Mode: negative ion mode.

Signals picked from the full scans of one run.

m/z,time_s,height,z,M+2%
309.786,6,8.1e0,-,-
504.742,7,4.1e0,-,-
300.786,8,1.3e1,-,-
328.922,8,4.1e0,-,-
359.721,9,8.1e0,-,-
305.784,10,2.5e1,-,-
190.887,10,1.4e1,-,-
362.737,10,9.1e0,-,-
305.791,11,2.2e1,-,-
145.897,11,1.1e1,-,-
246.860,11,8.4e0,-,-
174.893,11,5.1e0,-,-
116.964,11,5.1e0,-,-
146.901,12,2.5e1,-,-
358.716,12,9.1e0,-,-
142.897,14,1.7e1,-,-
303.784,14,1.5e1,-,-
216.828,15,9.1e0,-,-
450.781,15,4.1e0,-,-
215.829,16,6.1e0,-,-
189.891,16,3.0e0,-,-
140.897,17,1.2e1,-,-
115.923,17,6.1e0,-,-
306.782,18,2.6e1,-,-
390.822,18,1.2e1,-,-
219.829,18,1.0e1,-,-
188.883,18,7.1e0,-,-
429.798,18,6.1e0,-,-
628.646,19,8.1e0,-,-
187.895,19,8.1e0,-,-
240.870,20,1.3e1,-,-
140.897,20,1.2e1,-,-
233.829,20,5.1e0,-,-
322.743,21,1.0e1,-,-
528.695,21,6.1e0,-,-
675.614,22,4.1e0,-,-
136.896,23,4.1e0,-,-
129.934,23,3.0e0,-,-
144.895,24,2.0e1,-,-
163.895,24,8.3e0,-,-
216.821,24,8.1e0,-,-
184.885,24,6.5e0,-,-
142.894,25,1.7e1,-,-
450.752,27,6.1e0,-,-
145.900,28,1.5e1,-,-
140.902,28,1.3e1,-,-
446.751,28,8.1e0,-,-
166.895,28,7.1e0,-,-
247.937,29,1.9e1,-,-
186.885,29,9.1e0,-,-
146.939,30,8.3e0,-,-
362.770,30,4.6e0,-,-
298.793,31,1.1e1,-,-
340.863,31,8.1e0,-,-
163.887,31,8.1e0,-,-
233.825,31,4.1e0,-,-
137.012,32,1.2e1,-,-
142.902,32,9.1e0,-,-
101.964,32,3.0e0,-,-
300.791,33,1.4e1,-,-
444.673,33,7.1e0,-,-
187.891,33,6.1e0,-,-
308.867,33,5.1e0,-,-
300.871,33,4.8e0,-,-
148.902,34,1.6e1,-,-
306.787,35,2.1e1,-,-
116.929,35,9.1e0,-,-
134.869,35,5.1e0,-,-
143.900,36,1.7e1,-,-
359.717,36,8.6e0,-,-
632.618,36,6.1e0,-,-
302.791,37,2.3e1,-,-
498.693,37,7.1e0,-,-
624.994,57,2.5e1,-,-
719.978,59,2.2e1,-,-
541.860,59,1.8e1,-,-
532.869,60,1.4e1,-,-
578.871,61,1.5e1,-,-
286.911,62,2.0e1,-,-
268.925,62,1.6e1,-,-
197.970,62,1.2e1,-,-
148.902,62,1.0e1,-,-
488.828,63,2.6e1,-,-
416.896,63,1.7e1,-,-
602.814,63,1.0e1,-,-
420.875,64,1.9e1,-,-
443.829,64,1.5e1,-,-
144.898,65,2.3e1,-,-
275.957,65,1.9e1,-,-
529.877,65,9.1e0,-,-
144.895,66,2.5e1,-,-
606.818,66,1.9e1,-,-
418.867,66,1.8e1,-,-
382.870,66,1.8e1,-,-
464.949,66,1.3e1,-,-
535.875,67,2.5e1,-,-
505.887,67,2.3e1,-,-
332.824,67,1.9e1,-,-
142.896,67,1.7e1,-,-
701.827,67,1.2e1,-,-
328.822,67,1.1e1,-,-
140.900,68,2.2e1,-,-
706.702,68,8.1e0,-,-
398.782,69,2.4e1,-,-
247.941,69,1.9e1,-,-
397.788,69,1.9e1,-,-
266.926,69,1.5e1,-,-
331.823,69,1.4e1,-,-
334.823,70,2.3e1,-,-
145.902,70,1.2e1,-,-
399.789,72,1.9e1,-,-
304.782,74,1.8e1,-,-
565.044,75,1.9e1,-,-
140.898,75,1.6e1,-,-
103.920,75,6.1e0,-,-
192.888,77,5.1e0,-,-
305.784,78,1.7e1,-,-
302.788,78,1.5e1,-,-
137.009,79,1.7e1,-,-
215.908,81,1.8e1,-,-
531.724,81,6.1e0,-,-
122.969,82,2.1e1,-,-
143.902,82,1.6e1,-,-
552.841,82,8.7e0,-,-
419.805,85,1.5e1,-,-
414.796,86,2.5e1,-,-
274.907,87,2.6e1,-,-
651.903,87,2.5e1,-,-
199.937,87,2.4e1,-,-
487.886,87,1.7e1,-,-
330.898,87,1.2e1,-,-
204.944,88,2.2e1,-,-
158.960,88,2.1e1,-,-
545.821,88,2.1e1,-,-
155.950,88,1.8e1,-,-
698.738,88,1.1e1,-,-
147.030,89,1.8e1,-,-
739.819,89,1.6e1,-,-
140.900,92,1.2e1,-,-
616.728,94,6.9e0,-,-
456.863,95,2.2e1,-,-
497.856,95,1.3e1,-,-
116.926,95,1.3e1,-,-
128.037,95,1.1e1,-,-
145.896,95,1.0e1,-,-
554.887,95,5.1e0,-,-
371.935,96,2.5e1,-,-
458.860,96,1.9e1,-,-
180.856,96,1.4e1,-,-
282.935,96,1.1e1,-,-
169.913,97,2.5e1,-,-
213.904,97,2.3e1,-,-
156.962,97,1.6e1,-,-
403.780,97,1.6e1,-,-
133.014,97,1.2e1,-,-
455.873,97,8.8e0,-,-
390.819,98,1.2e1,-,-
542.821,98,1.2e1,-,-
718.774,98,1.1e1,-,-
570.872,98,1.0e1,-,-
211.939,98,6.1e0,-,-
316.815,99,2.1e1,-,-
304.951,99,1.6e1,-,-
405.785,99,1.5e1,-,-
110.975,99,1.3e1,-,-
487.799,99,1.2e1,-,-
176.848,99,8.2e0,-,-
414.874,100,2.3e1,-,-
126.943,100,1.2e1,-,-
508.871,100,8.1e0,-,-
430.824,101,2.4e1,-,-
142.894,102,1.6e1,-,-
140.900,105,2.1e1,-,-
137.009,105,1.3e1,-,-
144.899,106,2.1e1,-,-
111.005,107,1.6e1,-,-
238.867,108,7.6e0,-,-
308.778,109,1.1e1,-,-
133.017,109,8.1e0,-,-
188.882,109,6.1e0,-,-
172.947,111,1.6e1,-,-
667.070,111,1.5e1,-,-
243.854,111,9.1e0,-,-
147.029,112,2.5e1,-,-
178.846,114,1.5e1,-,-
142.897,114,1.4e1,-,-
102.932,114,6.1e0,-,-
624.655,114,4.1e0,-,-
144.894,118,2.3e1,-,-
302.787,118,1.5e1,-,-
308.784,118,1.0e1,-,-
247.943,120,1.8e1,-,-
137.011,121,1.2e1,-,-
1487.466,122,2.2e1,-,-
174.891,123,8.1e0,-,-
808.246,124,1.9e1,-,-
148.900,124,1.3e1,-,-
218.830,124,1.0e1,-,-
240.866,127,1.4e1,-,-
303.785,128,8.1e0,-,-
310.790,129,1.2e1,-,-
394.810,130,7.1e0,-,-
144.898,132,2.0e1,-,-
232.923,133,5.1e0,-,-
306.789,136,1.7e1,-,-
304.787,137,1.7e1,-,-
143.898,138,1.8e1,-,-
178.846,138,1.6e1,-,-
163.889,138,1.0e1,-,-
142.896,140,1.2e1,-,-
137.013,141,1.9e1,-,-
262.820,144,6.1e0,-,-
144.898,148,1.8e1,-,-
307.783,149,1.0e1,-,-
145.901,149,1.0e1,-,-
611.156,151,1.2e1,-,-
102.949,154,1.2e1,-,-
247.938,155,2.0e1,-,-
140.901,156,1.6e1,-,-
575.927,156,1.0e1,-,-
202.890,156,9.1e0,-,-
305.782,157,1.3e1,-,-
100.932,158,4.1e0,-,-
145.897,160,1.1e1,-,-
240.865,161,1.4e1,-,-
308.786,162,1.3e1,-,-
163.891,163,1.3e1,-,-
188.886,163,6.1e0,-,-
305.790,164,1.1e1,-,-
307.782,166,1.2e1,-,-
137.012,166,1.1e1,-,-
301.798,167,1.3e1,-,-
102.945,168,1.6e1,-,-
188.884,168,7.5e0,-,-
192.886,168,6.1e0,-,-
145.900,169,1.1e1,-,-
240.862,171,1.3e1,-,-
192.886,173,6.1e0,-,-
308.786,174,1.1e1,-,-
202.892,175,8.3e0,-,-
270.864,175,7.1e0,-,-
498.736,176,8.8e0,-,-
187.888,178,7.1e0,-,-
142.894,180,1.4e1,-,-
306.787,181,2.2e1,-,-
140.901,182,1.6e1,-,-
177.859,182,5.9e0,-,-
116.928,183,1.7e1,-,-
537.193,183,1.1e1,-,-
299.782,183,9.1e0,-,-
303.783,184,1.0e1,-,-
190.887,187,1.2e1,-,-
608.199,189,2.0e1,-,-
148.898,189,1.2e1,-,-
103.923,193,6.1e0,-,-
116.932,194,1.1e1,-,-
142.899,194,9.4e0,-,-
246.940,195,2.2e1,-,-
784.147,195,1.9e1,-,-
163.888,195,9.1e0,-,-
247.938,197,1.6e1,-,-
305.786,198,1.7e1,-,-
178.842,198,1.7e1,-,-
304.784,198,1.3e1,-,-
184.889,198,1.0e1,-,-
146.898,199,2.5e1,-,-
308.789,201,1.4e1,-,-
545.967,202,1.3e1,-,-
144.896,204,2.3e1,-,-
140.900,207,2.0e1,-,-
306.788,208,1.4e1,-,-
148.900,208,1.3e1,-,-
214.829,208,7.0e0,-,-
146.897,210,2.6e1,-,-
305.795,210,1.2e1,-,-
143.899,212,1.9e1,-,-
304.787,215,1.9e1,-,-
300.796,216,8.1e0,-,-
144.894,218,2.4e1,-,-
317.114,220,2.3e1,-,-
308.785,221,1.7e1,-,-
145.898,222,1.6e1,-,-
941.090,224,1.1e1,-,-
178.841,225,2.2e1,-,-
375.145,226,2.5e1,-,-
537.190,226,1.7e1,-,-
695.126,229,1.5e1,-,-
515.178,230,1.2e1,-,-
144.898,234,2.4e1,-,-
637.249,234,1.6e1,-,-
137.008,236,1.2e1,-,-
844.284,237,6.6e0,-,-
250.946,238,2.4e1,-,-
827.122,238,1.9e1,-,-
178.847,239,1.9e1,-,-
116.928,239,1.6e1,-,-
734.925,239,1.5e1,-,-
302.788,242,1.5e1,-,-
799.292,245,6.1e0,-,-
747.225,246,7.1e0,-,-
246.937,247,1.9e1,-,-
304.787,247,1.5e1,-,-
240.866,248,1.3e1,-,-
102.937,250,1.0e1,-,-
248.942,251,2.3e1,-,-
142.895,252,1.3e1,-,-
143.897,253,1.6e1,-,-
1075.403,253,1.4e1,-,-
725.183,254,2.6e1,-,-
441.165,255,2.5e1,-,-
964.176,255,1.4e1,-,-
116.929,256,2.0e1,-,-
180.849,256,1.2e1,-,-
863.267,260,2.1e1,-,-
793.140,260,1.6e1,-,-
145.900,260,1.4e1,-,-
360.144,261,2.4e1,-,-
1121.512,261,1.2e1,-,-
496.166,262,1.9e1,-,-
190.886,262,1.0e1,-,-
635.234,264,1.5e1,-,-
634.278,265,1.9e1,-,-
116.932,265,1.9e1,-,-
811.287,266,1.1e1,-,-
146.938,266,1.0e1,-,-
611.172,266,9.6e0,-,-
304.790,267,1.3e1,-,-
308.788,269,1.7e1,-,-
285.125,270,2.2e1,-,-
137.008,271,1.4e1,-,-
148.900,272,1.5e1,-,-
146.899,273,2.5e1,-,-
144.895,274,2.2e1,-,-
591.274,275,1.7e1,-,-
950.213,276,1.2e1,-,-
869.273,278,1.8e1,-,-
681.246,278,1.5e1,-,-
250.943,281,2.4e1,-,-
248.939,281,2.3e1,-,-
555.220,283,2.0e1,-,-
246.939,283,1.8e1,-,-
190.884,283,1.4e1,-,-
908.330,284,1.6e1,-,-
246.933,285,2.5e1,-,-
178.846,285,1.9e1,-,-
848.291,285,8.1e0,-,-
747.271,287,1.5e1,-,-
190.891,292,2.1e1,-,-
799.016,292,2.1e1,-,-
810.292,293,2.0e1,-,-
855.296,294,1.4e1,-,-
240.868,295,1.9e1,-,-
537.332,298,2.3e1,-,-
246.861,298,1.4e1,-,-
137.009,301,1.7e1,-,-
248.943,302,2.3e1,-,-
133.015,302,1.7e1,-,-
248.938,304,2.2e1,-,-
768.277,305,2.0e1,-,-
658.113,306,2.5e1,-,-
702.210,306,2.0e1,-,-
140.899,306,2.0e1,-,-
684.219,306,1.8e1,-,-
945.284,306,1.7e1,-,-
765.301,307,2.4e1,-,-
958.313,307,1.8e1,-,-
957.339,307,1.8e1,-,-
631.247,309,2.2e1,-,-
679.239,309,1.7e1,-,-
246.932,309,1.6e1,-,-
796.297,309,1.4e1,-,-
143.897,309,1.4e1,-,-
943.366,310,2.4e1,-,-
244.862,310,1.6e1,-,-
682.236,311,1.3e1,-,-
302.784,311,9.1e0,-,-
779.307,312,1.9e1,-,-
813.303,314,1.6e1,-,-
1210.410,314,9.1e0,-,-
650.265,315,2.0e1,-,-
143.901,315,1.5e1,-,-
851.298,316,1.3e1,-,-
986.324,316,1.2e1,-,-
142.897,317,1.5e1,-,-
634.260,318,2.4e1,-,-
604.236,318,1.6e1,-,-
148.899,318,1.1e1,-,-
763.187,319,2.1e1,-,-
115.919,319,1.4e1,-,-
176.849,319,1.2e1,-,-
812.318,322,1.2e1,-,-
660.121,323,1.9e1,-,-
507.029,323,1.2e1,-,-
148.902,326,1.0e1,-,-
246.935,329,1.9e1,-,-
776.281,329,1.8e1,-,-
705.243,329,1.0e1,-,-
143.901,331,1.7e1,-,-
951.331,331,1.4e1,-,-
537.336,332,1.2e1,-,-
